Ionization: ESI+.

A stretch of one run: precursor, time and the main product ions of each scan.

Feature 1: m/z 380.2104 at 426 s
mz	rel_int [%]
130.9998	34
152.9976	25
153.0195	27
157.0150	21
167.0081	24
167.0367	39
170.9942	53
172.9901	17
174.9892	27
181.0516	30
184.9868	29
185.0107	100
187.0055	30
189.0050	60
191.0014	17
195.0682	21
199.0024	35
199.0260	42

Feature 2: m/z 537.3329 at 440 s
mz	rel_int [%]
195.0032	6
256.2657	5
266.9961	5
282.2798	7
312.3042	6
363.1718	5
497.2862	14
498.2817	6
535.2744	8
537.3308	100

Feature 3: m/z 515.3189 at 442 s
mz	rel_int [%]
156.9888	5
256.2612	11
283.2658	6
311.2919	7
341.2999	7
363.1747	7
512.5043	9
515.3228	100

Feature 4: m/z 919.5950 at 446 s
mz	rel_int [%]
338.1351	11
789.9907	11
919.5983	100

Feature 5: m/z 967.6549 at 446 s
mz	rel_int [%]
963.6208	3
964.6182	4
967.6545	100

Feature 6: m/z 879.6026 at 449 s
mz	rel_int [%]
877.5767	2
879.6021	100

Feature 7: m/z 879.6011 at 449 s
mz	rel_int [%]
311.2872	1
876.5703	1
877.5804	2
879.6024	100

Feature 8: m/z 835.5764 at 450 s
mz	rel_int [%]
835.5754	100

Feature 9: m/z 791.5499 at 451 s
mz	rel_int [%]
311.2965	1
791.5487	100

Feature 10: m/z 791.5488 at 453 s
mz	rel_int [%]
184.0755	2
311.2942	1
439.2585	1
788.5381	1
789.5062	2
791.5470	100

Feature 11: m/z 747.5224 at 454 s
mz	rel_int [%]
519.2656	1
747.5217	100

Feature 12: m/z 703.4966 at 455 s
mz	rel_int [%]
184.0733	1
184.8865	2
311.2072	2
357.2841	1
703.4968	100

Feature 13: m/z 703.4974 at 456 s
mz	rel_int [%]
703.4984	100

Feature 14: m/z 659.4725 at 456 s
mz	rel_int [%]
136.0619	4
184.8911	2
439.2029	2
495.2625	3
551.3262	5
607.3975	4
641.3445	2
657.4717	3
659.4700	100

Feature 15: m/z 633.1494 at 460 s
mz	rel_int [%]
223.0638	3
224.0662	2
283.0479	2
285.0058	1
299.0610	1
329.2375	2
333.1212	3
345.1194	2
355.0683	3
356.0728	3
357.0678	5
358.0688	2
359.0311	1
372.1003	2
373.1016	2
631.4282	2
631.4854	1
633.1479	100

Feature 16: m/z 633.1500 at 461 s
mz	rel_int [%]
73.0471	2
177.1653	2
223.0627	3
225.0616	3
266.9969	1
283.0488	2
286.0099	2
301.0558	4
329.2460	2
333.1177	5
345.1171	4
355.0668	3
356.0746	3
357.0674	6
358.0707	2
361.0303	2
631.4680	2
633.1501	100

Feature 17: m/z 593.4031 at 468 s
mz	rel_int [%]
142.9405	5
150.0664	10
151.0750	74
152.0806	10
175.0747	15
191.1070	11
216.0776	6
217.0856	25
247.0961	10
310.3133	37
311.3137	9
327.3373	9
328.3377	5
416.3661	100
417.3690	39
418.3712	6
482.3791	21
483.3802	11

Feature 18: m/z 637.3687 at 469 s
mz	rel_int [%]
149.1323	3
221.0033	4
283.2656	10
311.2911	5
357.2733	3
497.3700	4
525.4548	3
599.4319	6
634.1471	7
634.4124	5
635.1503	11
635.4143	4
637.3687	100

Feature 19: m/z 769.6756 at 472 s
mz	rel_int [%]
164.9859	20
179.0002	43
180.0025	12
194.9970	30
195.9977	5
196.9770	8
197.0116	23
198.0096	7
198.9935	5
210.9909	14
213.0052	21
214.9847	6
229.0007	20
249.0796	8
281.1037	5
435.2800	6
436.2729	5
769.6735	100

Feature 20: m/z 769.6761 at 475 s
mz	rel_int [%]
164.9862	10
179.0011	22
180.9808	12
194.9952	34
196.9778	9
197.0095	15
198.9952	9
210.9919	12
213.0065	20
214.9885	12
229.0021	14
230.0021	5
267.0915	9
281.1065	9
417.2704	6
435.2761	8
449.2911	8
769.6748	100

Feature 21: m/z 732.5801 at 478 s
mz	rel_int [%]
107.0851	5
119.0844	5
159.0886	5
162.9038	5
201.1623	8
211.1481	6
215.1794	5
229.1933	5
306.2062	6
321.2562	7
339.2700	15
340.2737	6
414.2998	100
415.3034	23
688.4388	8
695.4802	5
729.5308	5

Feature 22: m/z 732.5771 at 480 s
mz	rel_int [%]
76.0425	3
158.0785	6
185.1342	4
203.1439	4
215.1817	3
229.1572	5
243.2094	3
311.2752	4
321.2576	7
339.2675	23
414.2458	4
414.2997	100
415.3063	28
416.3076	5
432.3106	4
688.4359	3
729.5085	3

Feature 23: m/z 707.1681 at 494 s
mz	rel_int [%]
223.0630	2
224.0656	1
285.0101	2
299.0639	3
300.0625	1
301.0571	1
341.0166	2
342.0193	2
343.0209	2
355.0716	4
356.0710	3
357.0686	8
358.0718	2
359.0291	1
360.0294	1
361.0302	2
373.1031	2
707.1683	100

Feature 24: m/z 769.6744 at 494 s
mz	rel_int [%]
164.9868	5
179.0009	36
180.0026	5
180.9818	11
194.9957	22
197.0120	20
198.9917	10
210.9912	10
213.0084	18
229.0017	15
230.0011	6
263.0939	7
267.0903	6
281.1042	7
435.2800	10
436.2781	4
599.4661	8
769.6751	100

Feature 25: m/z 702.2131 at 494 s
mz	rel_int [%]
149.0464	15
223.0638	45
224.0647	13
225.0435	19
267.0023	17
281.0526	30
285.0083	25
299.0604	38
300.0626	19
341.0186	24
355.0703	100
356.0732	36
357.0681	20
359.0293	37
360.0290	15
371.1013	27
373.0906	12
429.0896	31

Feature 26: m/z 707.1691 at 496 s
mz	rel_int [%]
149.0463	2
223.0624	4
225.0424	2
225.0598	2
299.0651	2
300.0664	2
312.8064	3
343.0011	2
355.0690	5
356.0722	5
357.0648	7
358.0682	2
359.0252	3
360.0287	2
362.0220	2
431.0828	3
705.5335	2
707.1682	100

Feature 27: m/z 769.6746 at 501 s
mz	rel_int [%]
164.9855	12
179.0017	26
180.9802	8
194.9962	18
196.9749	6
197.0121	11
198.9945	4
210.9915	9
213.0063	12
214.9871	9
229.0015	19
249.0791	5
267.0907	4
281.1062	4
417.2661	4
435.2766	7
449.2911	4
769.6743	100

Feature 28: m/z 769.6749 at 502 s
mz	rel_int [%]
164.9856	9
179.0004	35
180.9812	10
194.9957	31
196.9765	6
197.0117	12
198.0125	5
198.9926	5
210.9898	11
213.0084	13
229.0024	12
249.0772	9
263.0934	4
267.0940	5
281.1053	7
435.2773	7
449.2952	6
769.6734	100

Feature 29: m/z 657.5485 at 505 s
mz	rel_int [%]
135.1162	10
177.1631	10
201.1618	8
215.1796	12
261.1866	14
281.2464	13
299.2596	20
337.1724	9
357.2804	100
358.2826	25
376.2602	18
377.2683	9
419.2467	10
621.4506	14
623.4098	14
625.4116	9
654.5132	8
655.4913	65

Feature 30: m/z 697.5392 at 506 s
mz	rel_int [%]
179.0033	3
211.0268	6
212.0267	2
311.2961	26
312.2973	10
321.2417	10
322.2426	3
323.2567	26
324.2579	7
325.2651	3
397.2697	19
398.2730	6
399.2883	2
416.3210	3
677.5056	2
694.5156	4
695.5222	32
697.5358	100

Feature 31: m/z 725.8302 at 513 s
mz	rel_int [%]
495.2635	5
551.3223	5
685.4370	36
686.4398	22
687.4454	5
722.5915	5
723.4902	4
723.5645	5
725.8312	100

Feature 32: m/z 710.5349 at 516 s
mz	rel_int [%]
145.1002	16
147.1180	14
149.1317	11
227.1406	9
233.1731	9
245.1551	21
309.2579	100
310.2625	26
319.2404	16
337.2534	39
338.2528	17
355.2623	99
356.2663	20
412.2850	20
430.2947	50
431.2987	18
707.1605	9
708.1734	11

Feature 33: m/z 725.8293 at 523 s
mz	rel_int [%]
355.2656	5
467.3072	3
495.2667	3
496.3222	3
551.3203	5
607.3872	3
608.3891	3
664.4488	3
667.4954	3
685.4326	18
686.4389	8
687.4373	3
722.5596	6
723.5126	9
725.8306	100

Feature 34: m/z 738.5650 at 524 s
mz	rel_int [%]
147.0683	13
149.0458	19
222.0894	7
225.0438	13
239.0934	7
281.0501	39
282.0563	9
299.0631	53
341.0172	20
342.0175	7
344.9769	9
355.0710	14
359.0320	25
415.0415	23
429.0912	10
735.5367	23
736.5487	10
738.5647	100

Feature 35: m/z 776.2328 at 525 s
mz	rel_int [%]
223.0639	24
225.0437	8
266.9996	11
281.0501	21
282.0511	7
285.0105	17
299.0621	30
300.0635	8
341.0169	21
355.0703	100
356.0709	26
357.0682	17
359.0279	25
371.1014	30
372.1026	9
373.0977	8
429.0876	21
430.0873	10

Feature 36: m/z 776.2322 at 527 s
mz	rel_int [%]
223.0635	43
281.0517	26
285.0097	14
297.0857	12
299.0612	41
300.0648	11
341.0175	23
355.0709	100
356.0709	43
357.0693	26
359.0309	20
360.0217	11
371.0976	26
372.1004	13
429.0892	27
430.0884	11
772.6734	12
773.6750	15

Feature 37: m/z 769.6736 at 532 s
mz	rel_int [%]
164.9846	11
179.0001	31
180.0009	6
180.9813	8
194.9960	22
195.9961	8
196.9793	5
197.0103	17
198.9926	4
210.9913	8
213.0065	16
214.9852	9
229.0017	11
263.0943	6
267.0889	5
281.1049	4
435.2772	5
769.6748	100

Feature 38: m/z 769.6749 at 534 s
mz	rel_int [%]
164.9850	10
179.0012	27
180.9806	9
194.9957	16
196.9814	4
197.0117	15
198.9943	8
210.9899	9
213.0060	13
214.9856	6
229.0009	12
249.0797	6
267.0916	5
281.1018	5
435.2784	8
436.2827	3
449.2894	4
769.6730	100

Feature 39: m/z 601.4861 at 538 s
mz	rel_int [%]
164.9855	39
179.0011	71
180.9803	38
194.9964	63
195.9966	12
196.9771	17
197.0109	51
198.9911	17
210.9906	30
213.0055	43
229.0016	28
249.0784	15
267.0871	12
281.1090	13
321.2430	31
323.2562	12
357.2831	12
601.4841	100

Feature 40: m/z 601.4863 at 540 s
mz	rel_int [%]
164.9863	18
179.0016	56
180.0014	11
180.9801	15
194.9960	46
195.9962	12
196.9760	9
197.0122	35
198.0128	7
198.9904	16
210.9913	11
213.0072	22
214.9883	15
229.0016	25
249.0804	13
267.0909	15
281.1040	13
601.4870	100

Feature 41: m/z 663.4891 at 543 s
mz	rel_int [%]
311.2913	4
357.2805	3
383.1463	3
421.2653	14
422.2654	5
439.2143	5
495.2687	9
496.2658	4
551.3292	8
552.3297	5
576.4628	14
577.4631	6
607.3913	5
608.3892	3
625.4225	4
645.4805	3
660.5340	4
663.4926	100

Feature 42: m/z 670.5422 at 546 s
mz	rel_int [%]
107.0867	7
133.1029	8
149.1325	13
158.0808	11
161.1338	11
163.1465	9
201.1617	25
229.1675	7
229.1941	9
311.2932	12
318.2050	8
321.2581	15
339.2669	37
340.2704	8
414.3010	100
415.3051	50
416.2997	10
667.5410	8

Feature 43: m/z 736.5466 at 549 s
mz	rel_int [%]
409.2631	7
409.7628	6
419.2538	10
436.2852	9
438.2878	13
438.7916	5
467.3077	6
496.8311	6
525.8495	6
675.4907	13
677.5215	5
697.4780	49
698.4789	26
699.4825	12
718.5336	21
719.5461	7
734.5350	24
736.5481	100

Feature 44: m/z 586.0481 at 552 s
mz	rel_int [%]
80.9477	5
393.9686	16
455.9838	6
475.9948	14
494.0060	5
558.0182	100
559.0180	15
586.0479	44

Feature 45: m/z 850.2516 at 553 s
mz	rel_int [%]
223.0638	22
225.0436	7
266.9987	9
281.0516	15
285.0098	14
297.0828	7
299.0625	28
300.0612	7
341.0178	16
355.0696	100
356.0705	36
357.0674	17
359.0286	19
371.1016	31
372.1000	10
429.0896	19
430.0895	8
445.1222	9

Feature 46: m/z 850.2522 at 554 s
mz	rel_int [%]
223.0628	20
266.9981	10
281.0529	22
285.0108	19
297.0846	11
299.0620	30
341.0155	17
355.0706	100
356.0709	33
357.0705	28
359.0289	30
360.0317	10
371.1007	41
372.1012	13
429.0902	26
430.0912	15
431.0884	11
445.1199	13

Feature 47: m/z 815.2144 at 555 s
mz	rel_int [%]
147.0658	24
149.0459	10
167.0541	10
207.0305	12
221.0840	30
225.0449	15
239.0933	20
281.0526	24
285.0146	17
299.0637	26
341.0125	13
355.0695	100
356.0727	35
357.0672	22
359.0258	15
360.0330	10
415.0350	15
770.6761	12

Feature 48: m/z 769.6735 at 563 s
mz	rel_int [%]
164.9861	11
179.0010	26
180.0031	7
180.9821	5
194.9964	21
195.9958	5
196.9806	4
197.0116	13
210.9915	8
213.0038	10
214.9846	8
229.0003	12
230.0055	4
267.0897	6
281.1069	4
435.2786	9
449.2960	4
769.6723	100

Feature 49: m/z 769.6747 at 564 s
mz	rel_int [%]
164.9855	7
179.0007	39
180.0025	6
180.9803	8
194.9972	21
195.9951	6
196.9731	4
197.0115	17
210.9925	9
213.0060	14
214.9885	5
229.0017	18
249.0819	5
267.0873	5
281.1045	6
283.0825	5
604.4837	5
769.6732	100

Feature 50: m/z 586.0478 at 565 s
mz	rel_int [%]
123.0414	5
234.1208	5
393.9711	11
413.9751	5
475.9949	9
558.0176	100
559.0197	14
583.3768	6
586.0487	36

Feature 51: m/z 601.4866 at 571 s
mz	rel_int [%]
164.9865	34
179.0012	80
180.0020	19
180.9817	29
194.9953	66
195.9964	8
197.0121	33
198.9903	14
210.9911	20
213.0076	41
214.9844	21
229.0013	33
249.0797	21
263.0947	11
267.0891	12
281.1040	16
283.0892	8
601.4862	100

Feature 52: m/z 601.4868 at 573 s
mz	rel_int [%]
164.9854	27
179.0016	89
180.0002	24
180.9814	26
194.9958	50
197.0104	41
198.9906	12
210.9894	18
213.0053	39
214.9869	14
229.0031	25
249.0779	12
250.0811	8
263.0945	9
267.0900	17
281.1062	17
558.0131	11
601.4835	100

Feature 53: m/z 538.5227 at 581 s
mz	rel_int [%]
252.2684	12
256.2652	4
264.2685	96
265.2732	18
281.2945	12
282.2796	100
283.2831	16
284.2897	4
299.3084	18
363.7882	4

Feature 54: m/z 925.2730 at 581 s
mz	rel_int [%]
223.0633	17
281.0532	16
285.0105	7
297.0783	7
299.0634	25
341.0160	16
355.0697	100
356.0685	22
357.0685	19
359.0288	20
371.1015	40
372.1013	12
373.0994	7
429.0902	29
430.0831	11
445.1230	12
922.0112	85
923.0143	18

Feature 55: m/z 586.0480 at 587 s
mz	rel_int [%]
225.9314	4
280.2614	6
282.2783	4
308.2958	5
391.9749	4
455.9801	6
475.9953	18
495.9926	4
558.0162	100
559.0250	8
586.0497	43

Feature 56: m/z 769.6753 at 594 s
mz	rel_int [%]
164.9859	10
179.0015	34
180.0008	6
180.9818	8
194.9958	26
196.9756	8
197.0131	15
198.0133	6
198.9919	5
210.9912	8
213.0099	11
214.9860	8
229.0051	16
249.0810	6
267.0917	5
281.1059	6
449.2973	7
769.6737	100

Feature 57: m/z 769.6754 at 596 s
mz	rel_int [%]
164.9870	5
165.9841	4
179.0019	34
180.9795	8
180.9995	5
194.9958	20
195.9985	4
196.9767	8
197.0096	18
199.0092	5
210.9907	12
213.0069	13
214.9879	7
229.0003	9
249.0778	6
267.0890	5
435.2788	8
769.6742	100

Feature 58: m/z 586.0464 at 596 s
mz	rel_int [%]
280.2644	8
393.9680	11
413.9745	12
455.9895	14
475.9952	13
558.0178	100
559.0234	15
586.0458	50
